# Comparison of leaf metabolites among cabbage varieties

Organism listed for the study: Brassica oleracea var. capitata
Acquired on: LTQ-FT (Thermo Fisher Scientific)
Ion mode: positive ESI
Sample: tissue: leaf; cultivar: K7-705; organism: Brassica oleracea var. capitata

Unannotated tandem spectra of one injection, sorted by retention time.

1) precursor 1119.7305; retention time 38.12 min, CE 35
MZ  Int.
503.157  0.208
711.558  0.447
795.767  0.303
807.761  0.154
837.308  1.000
863.746  0.357
960.420  0.212
962.784  0.290
1008.532  0.154
1060.490  0.734
1074.041  0.261
1075.550  0.419
1091.333  0.563

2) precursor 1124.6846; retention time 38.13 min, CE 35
MZ  Int.
994.603  0.050
995.620  0.068
1065.610  0.720
1066.610  1.000
1105.703  0.173
1106.648  0.232

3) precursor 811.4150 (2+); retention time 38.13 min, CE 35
MZ  Int.
666.632  0.161
679.905  0.305
680.526  0.557
722.758  0.213
736.450  0.635
737.071  1.000
737.894  0.078
788.233  0.238
789.003  0.090
794.225  0.110
1065.483  0.077
1164.568  0.157
1165.606  0.188
1222.531  0.101

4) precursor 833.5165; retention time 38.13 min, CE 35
MZ  Int.
573.531  1.000
610.028  0.188
735.189  0.217
747.501  0.346
749.224  0.253
758.697  0.293
787.517  0.194
801.466  0.234
802.436  0.165
808.460  0.318
809.587  0.974
815.185  0.469
816.135  0.264
818.974  0.163

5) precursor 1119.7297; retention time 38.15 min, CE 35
MZ  Int.
473.191  0.250
593.122  0.283
602.541  0.844
683.297  0.496
795.534  0.339
803.285  0.575
837.351  0.810
893.413  0.267
939.649  0.897
957.633  0.450
962.707  0.451
1008.792  0.597
1021.471  0.297
1039.605  1.000

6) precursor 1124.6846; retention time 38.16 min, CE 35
MZ  Int.
994.597  0.068
995.616  0.061
1038.632  0.050
1065.637  0.845
1066.586  1.000
1105.701  0.174
1106.659  0.251

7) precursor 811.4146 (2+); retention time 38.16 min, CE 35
MZ  Int.
666.153  0.144
680.111  0.573
680.859  0.117
722.714  0.152
727.788  0.073
736.300  0.367
736.975  1.000
788.248  0.208
789.072  0.080
793.541  0.119
1065.386  0.069
1066.485  0.069
1164.495  0.135
1165.525  0.172

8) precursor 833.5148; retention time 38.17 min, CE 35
MZ  Int.
317.220  0.240
383.217  0.206
523.425  0.273
573.385  0.950
625.634  0.218
702.480  0.258
735.584  0.430
759.209  0.495
808.738  0.332
809.697  1.000
810.366  0.564
811.406  0.239
814.978  0.298
816.385  0.387

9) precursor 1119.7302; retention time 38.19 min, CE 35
MZ  Int.
487.447  0.181
529.296  0.488
650.346  0.302
667.377  0.318
679.261  0.288
761.684  0.213
762.481  0.233
795.870  0.270
875.889  0.455
987.882  0.271
1008.542  1.000
1069.428  0.182
1083.257  0.207
1091.655  0.983

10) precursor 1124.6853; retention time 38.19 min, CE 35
MZ  Int.
994.607  0.074
995.710  0.061
1038.696  0.053
1065.657  0.875
1066.650  1.000
1096.662  0.043
1105.721  0.182
1106.668  0.281

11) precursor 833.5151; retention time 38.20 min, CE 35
MZ  Int.
317.145  0.390
523.265  0.151
573.307  1.000
597.281  0.131
702.461  0.242
745.192  0.186
758.721  0.416
759.780  0.154
808.692  0.337
809.508  0.315
810.191  0.863
811.521  0.206
814.840  0.250
815.558  0.316

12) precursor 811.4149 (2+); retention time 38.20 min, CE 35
MZ  Int.
666.194  0.141
680.183  0.563
681.079  0.104
722.952  0.148
728.109  0.075
736.716  1.000
737.395  0.204
788.215  0.193
793.233  0.065
794.167  0.062
1065.378  0.077
1164.496  0.118
1165.530  0.162
1222.652  0.072

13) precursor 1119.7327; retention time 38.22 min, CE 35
MZ  Int.
668.124  0.105
745.596  0.227
763.664  0.110
765.413  0.189
810.771  0.145
813.168  0.110
903.806  0.088
935.556  0.084
955.439  0.257
957.330  1.000
1009.473  0.083
1078.207  0.091
1091.666  0.584
1092.576  0.162

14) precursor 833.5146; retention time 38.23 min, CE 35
MZ  Int.
517.267  0.155
573.319  0.592
577.492  0.330
672.156  0.188
737.873  0.141
759.148  0.393
759.958  0.159
779.496  0.126
787.431  0.150
792.794  0.205
801.849  0.148
809.653  1.000
810.387  0.317
815.876  0.168

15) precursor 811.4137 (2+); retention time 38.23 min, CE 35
MZ  Int.
666.522  0.101
680.106  0.453
680.967  0.094
722.579  0.117
736.658  1.000
737.517  0.142
788.149  0.189
793.512  0.081
801.690  0.056
1065.511  0.078
1164.531  0.154
1165.551  0.124
1221.564  0.055
1222.617  0.059

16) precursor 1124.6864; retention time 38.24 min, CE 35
MZ  Int.
995.559  0.069
1038.659  0.040
1065.646  0.546
1066.633  1.000
1105.804  0.144
1106.674  0.242

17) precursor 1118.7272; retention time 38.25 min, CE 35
MZ  Int.
584.546  0.871
602.411  0.542
654.161  0.964
663.652  0.296
795.473  0.797
807.833  0.676
810.439  0.151
861.130  0.662
1047.377  0.359
1091.731  0.392
1100.676  0.988
1101.535  1.000

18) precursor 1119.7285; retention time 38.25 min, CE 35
MZ  Int.
497.815  0.310
598.546  0.677
685.777  0.586
877.177  0.736
894.952  1.000
956.396  0.979
957.400  0.729
962.893  0.405
1031.314  0.678
1087.317  0.292
1091.725  0.551

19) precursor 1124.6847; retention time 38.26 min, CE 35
MZ  Int.
994.796  0.054
995.750  0.072
1065.799  0.753
1066.687  1.000
1105.824  0.183
1106.686  0.262

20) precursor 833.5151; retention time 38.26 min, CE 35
MZ  Int.
317.271  0.142
573.415  1.000
671.780  0.115
702.705  0.118
734.392  0.142
745.552  0.188
750.242  0.161
759.113  0.469
801.505  0.183
808.582  0.143
809.459  0.547
810.245  0.489
811.039  0.508
815.531  0.312

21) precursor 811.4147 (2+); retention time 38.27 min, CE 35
MZ  Int.
666.178  0.122
680.063  0.450
681.000  0.092
722.644  0.140
727.754  0.052
736.605  1.000
737.544  0.124
788.127  0.174
793.165  0.065
801.690  0.060
1065.448  0.052
1164.500  0.156
1165.500  0.101
1221.557  0.057

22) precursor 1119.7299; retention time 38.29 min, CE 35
MZ  Int.
383.241  0.250
618.408  0.380
621.072  0.440
651.706  0.761
677.539  0.250
763.101  0.178
782.681  0.356
795.266  0.244
811.041  1.000
882.415  0.292
957.151  0.209
962.578  0.846
1075.837  0.255
1101.657  0.648

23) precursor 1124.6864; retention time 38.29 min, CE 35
MZ  Int.
994.580  0.055
995.604  0.068
1038.705  0.043
1065.665  0.651
1066.626  1.000
1105.599  0.163
1106.618  0.232

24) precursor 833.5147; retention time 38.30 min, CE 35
MZ  Int.
491.005  0.092
573.400  0.553
601.473  0.117
702.956  0.108
721.253  0.156
735.365  0.159
752.843  0.089
802.592  0.226
809.730  1.000
810.472  0.425
811.330  0.226
814.723  0.264
818.238  0.104
818.840  0.095

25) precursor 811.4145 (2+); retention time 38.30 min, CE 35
MZ  Int.
666.134  0.092
679.789  0.229
680.508  0.327
722.633  0.087
736.625  1.000
737.473  0.209
788.192  0.168
788.872  0.061
793.110  0.066
793.903  0.056
1065.467  0.066
1164.599  0.151
1165.591  0.097
1221.636  0.066

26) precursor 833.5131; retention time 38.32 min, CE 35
MZ  Int.
287.286  0.118
313.337  0.074
317.223  0.116
354.911  0.086
573.505  0.530
759.538  0.223
793.056  0.104
802.080  0.089
808.626  0.301
809.681  1.000
810.647  0.227
811.536  0.078
815.411  0.221
816.711  0.065

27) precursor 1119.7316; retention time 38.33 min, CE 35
MZ  Int.
528.992  0.238
531.071  0.220
588.627  0.144
650.520  0.160
681.747  0.402
725.042  0.140
730.305  0.122
829.800  1.000
830.481  0.197
841.411  0.141
939.222  0.271
1076.072  0.112
1083.340  0.348
1091.696  0.217

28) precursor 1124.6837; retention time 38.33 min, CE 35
MZ  Int.
994.578  0.075
995.625  0.070
1065.682  1.000
1066.639  0.969
1105.637  0.216
1106.641  0.273

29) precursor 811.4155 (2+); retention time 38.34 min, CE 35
MZ  Int.
666.560  0.180
680.129  0.683
680.965  0.149
722.687  0.162
736.455  0.696
737.096  1.000
788.171  0.249
788.860  0.104
793.535  0.114
1065.396  0.078
1066.519  0.107
1164.522  0.172
1165.527  0.213
1221.642  0.082

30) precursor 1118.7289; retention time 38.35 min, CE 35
MZ  Int.
429.918  1.000
671.430  0.392
908.333  0.466
989.271  0.232
1020.730  0.178

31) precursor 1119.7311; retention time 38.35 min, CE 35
MZ  Int.
323.289  0.273
453.401  0.279
558.628  0.305
705.357  0.787
745.317  0.314
759.460  0.507
777.679  0.346
906.659  0.334
939.645  0.254
957.409  1.000
963.630  0.911
1008.837  0.570
1045.545  0.952
1087.418  0.493

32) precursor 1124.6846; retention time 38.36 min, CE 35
MZ  Int.
994.585  0.078
995.652  0.065
1065.657  1.000
1066.621  0.960
1105.653  0.216
1106.639  0.238

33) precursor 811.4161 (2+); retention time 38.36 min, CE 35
MZ  Int.
665.830  0.071
666.547  0.123
680.093  0.618
680.927  0.121
722.729  0.175
736.310  0.575
737.033  1.000
788.514  0.200
793.179  0.085
1065.497  0.077
1164.520  0.195
1165.550  0.158
1221.580  0.081
1222.470  0.081

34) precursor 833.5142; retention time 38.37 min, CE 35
MZ  Int.
317.318  0.187
541.496  0.130
573.522  0.905
703.105  0.239
737.007  0.107
745.679  0.124
759.188  0.208
780.949  0.139
805.281  0.146
808.789  0.186
809.789  1.000
810.865  0.104
814.527  0.118
815.503  0.208

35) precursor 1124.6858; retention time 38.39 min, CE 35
MZ  Int.
994.640  0.082
995.607  0.067
1065.667  0.997
1066.654  1.000
1096.741  0.044
1105.665  0.230
1106.612  0.268

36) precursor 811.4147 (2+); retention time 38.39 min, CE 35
MZ  Int.
665.782  0.076
666.488  0.087
680.120  0.427
680.898  0.079
722.659  0.118
736.619  1.000
737.410  0.171
788.162  0.134
793.130  0.066
794.074  0.057
1065.454  0.057
1164.509  0.124
1165.533  0.118
1222.516  0.053

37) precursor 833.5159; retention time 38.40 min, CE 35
MZ  Int.
554.682  0.136
573.365  0.629
577.241  0.223
670.212  0.127
695.008  0.183
702.397  0.199
735.546  0.290
744.868  0.148
746.044  0.177
802.058  0.199
808.048  0.157
809.490  1.000
810.326  0.417
815.167  0.347

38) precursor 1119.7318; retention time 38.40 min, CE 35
MZ  Int.
486.326  0.347
603.742  0.303
673.494  0.152
803.751  0.214
822.121  0.335
828.605  0.239
859.111  0.123
957.358  0.432
963.808  0.817
1008.350  0.677
1076.092  0.368
1077.906  0.232
1091.784  0.596
1101.216  1.000

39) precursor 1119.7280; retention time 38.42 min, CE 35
MZ  Int.
632.199  0.324
731.655  0.390
777.404  1.000
779.419  0.456
828.734  0.109
890.712  0.261
962.756  0.180
994.857  0.490
1009.933  0.417
1061.292  0.572
1076.154  0.436
1086.967  0.355
1091.661  0.723
1100.959  0.240

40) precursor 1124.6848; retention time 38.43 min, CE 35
MZ  Int.
994.579  0.047
995.544  0.080
1038.595  0.044
1065.645  0.647
1066.601  1.000
1105.642  0.135
1106.649  0.259

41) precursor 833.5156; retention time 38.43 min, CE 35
MZ  Int.
555.046  0.203
573.523  0.542
670.277  0.270
679.586  0.410
695.277  0.254
702.579  0.256
759.622  0.358
787.223  0.244
803.501  0.412
809.162  0.975
809.902  1.000
810.838  0.289
815.263  0.608
816.154  0.225

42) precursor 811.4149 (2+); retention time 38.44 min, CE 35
MZ  Int.
666.093  0.143
680.136  0.702
681.081  0.143
722.705  0.137
728.060  0.109
736.348  0.521
737.003  1.000
737.869  0.075
788.188  0.214
793.708  0.107
1065.518  0.087
1164.594  0.229
1165.604  0.133
1221.598  0.089

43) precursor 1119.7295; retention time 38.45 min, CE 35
MZ  Int.
333.262  1.000
686.528  0.248
736.659  0.279
816.641  0.848
828.503  0.775
916.354  0.546
956.973  0.961
963.689  0.626
989.597  0.395
1005.643  0.686
1008.891  0.536
1026.231  0.528
1075.849  0.492
1091.707  0.286

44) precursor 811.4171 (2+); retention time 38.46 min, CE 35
MZ  Int.
665.894  0.084
666.638  0.071
680.103  0.488
681.004  0.088
723.093  0.085
728.198  0.073
736.647  1.000
737.501  0.234
787.905  0.068
788.618  0.124
794.026  0.065
1164.526  0.158
1165.540  0.148
1221.517  0.072

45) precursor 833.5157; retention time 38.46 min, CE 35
MZ  Int.
317.279  0.264
548.599  0.307
554.782  0.182
573.525  0.961
653.523  0.303
694.929  0.197
702.520  0.198
759.285  0.637
808.754  0.454
809.614  1.000
810.493  0.894
811.551  0.190
815.357  0.466
816.253  0.244

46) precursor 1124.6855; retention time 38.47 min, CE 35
MZ  Int.
994.689  0.050
995.664  0.066
1038.606  0.040
1065.598  0.719
1066.633  1.000
1105.681  0.154
1106.625  0.278

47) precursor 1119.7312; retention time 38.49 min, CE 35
MZ  Int.
501.562  0.279
611.059  0.281
653.954  0.288
712.371  0.994
734.086  0.311
795.459  0.359
815.943  0.263
877.677  0.424
881.915  0.465
883.488  0.333
907.900  0.635
910.336  1.000
1078.072  0.302
1091.339  0.328

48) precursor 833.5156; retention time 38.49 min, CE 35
MZ  Int.
316.956  0.263
573.115  0.326
573.789  0.137
688.967  0.173
702.745  0.228
751.814  0.140
759.189  0.141
808.767  0.345
809.629  1.000
810.539  0.260
814.524  0.182
815.187  0.248
816.312  0.251
818.262  0.140

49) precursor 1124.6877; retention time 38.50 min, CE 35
MZ  Int.
995.671  0.068
1065.775  0.370
1066.653  1.000
1105.766  0.071
1106.626  0.247

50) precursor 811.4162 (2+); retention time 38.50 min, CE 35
MZ  Int.
666.538  0.081
680.090  0.563
680.989  0.102
722.649  0.120
736.643  1.000
737.539  0.261
788.224  0.219
793.271  0.068
1065.498  0.078
1066.544  0.070
1164.558  0.166
1165.539  0.134
1221.565  0.077
1222.529  0.073

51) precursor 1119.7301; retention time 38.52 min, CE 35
MZ  Int.
748.503  0.290
764.861  0.541
819.784  0.312
828.258  0.254
896.556  0.257
920.659  0.284
948.976  0.325
957.312  0.243
1047.521  0.663
1051.261  0.214
1091.851  0.485
1092.870  0.307
1100.984  1.000
1101.924  0.383

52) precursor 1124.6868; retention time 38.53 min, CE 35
MZ  Int.
995.674  0.083
1065.765  0.381
1066.659  1.000
1105.756  0.076
1106.656  0.265

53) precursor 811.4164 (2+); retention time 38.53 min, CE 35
MZ  Int.
666.131  0.131
680.152  0.520
680.996  0.096
722.753  0.138
736.650  1.000
737.547  0.238
787.843  0.080
788.535  0.143
793.193  0.079
794.074  0.058
1065.473  0.078
1164.516  0.138
1165.596  0.140
1222.524  0.062

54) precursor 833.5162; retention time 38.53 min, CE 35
MZ  Int.
317.303  0.388
573.551  0.751
577.274  0.292
595.061  0.174
688.839  0.339
694.986  0.271
745.842  0.165
751.268  0.163
759.996  0.161
801.355  0.159
809.219  1.000
810.260  0.448
810.991  0.187
815.179  0.498

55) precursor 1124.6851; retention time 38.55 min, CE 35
MZ  Int.
994.701  0.059
995.657  0.077
1038.653  0.043
1065.619  0.707
1066.618  1.000
1105.673  0.155
1106.673  0.239

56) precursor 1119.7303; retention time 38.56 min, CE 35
MZ  Int.
669.382  0.254
682.629  0.345
707.358  0.229
722.770  0.476
781.878  0.345
810.530  0.195
838.498  0.212
876.810  0.373
935.481  0.314
956.276  0.301
957.277  0.530
1008.868  0.203
1078.125  1.000
1091.772  0.622

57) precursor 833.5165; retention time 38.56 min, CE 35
MZ  Int.
317.327  0.109
454.731  0.063
554.220  0.176
573.425  0.461
702.357  0.155
758.789  0.245
759.530  0.071
797.465  0.067
809.002  0.258
809.812  1.000
810.635  0.124
815.108  0.131
815.790  0.078
823.968  0.102

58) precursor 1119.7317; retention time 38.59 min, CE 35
MZ  Int.
430.792  0.354
609.491  0.507
654.528  0.577
726.451  0.605
810.538  0.326
877.523  0.479
936.329  0.689
957.256  0.901
1000.667  0.383
1008.371  0.674
1021.534  0.451
1083.313  0.867
1091.714  0.352
1101.879  1.000

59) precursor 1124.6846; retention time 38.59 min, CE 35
MZ  Int.
994.589  0.050
995.604  0.074
1038.669  0.041
1065.632  0.543
1066.610  1.000
1096.656  0.041
1105.636  0.124
1106.614  0.258

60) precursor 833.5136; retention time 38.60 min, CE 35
MZ  Int.
317.355  0.151
554.148  0.136
569.582  0.080
573.531  0.548
666.147  0.122
745.280  0.083
758.864  0.211
797.192  0.103
801.961  0.092
808.579  0.253
809.717  1.000
810.567  0.078
815.220  0.217
818.733  0.154
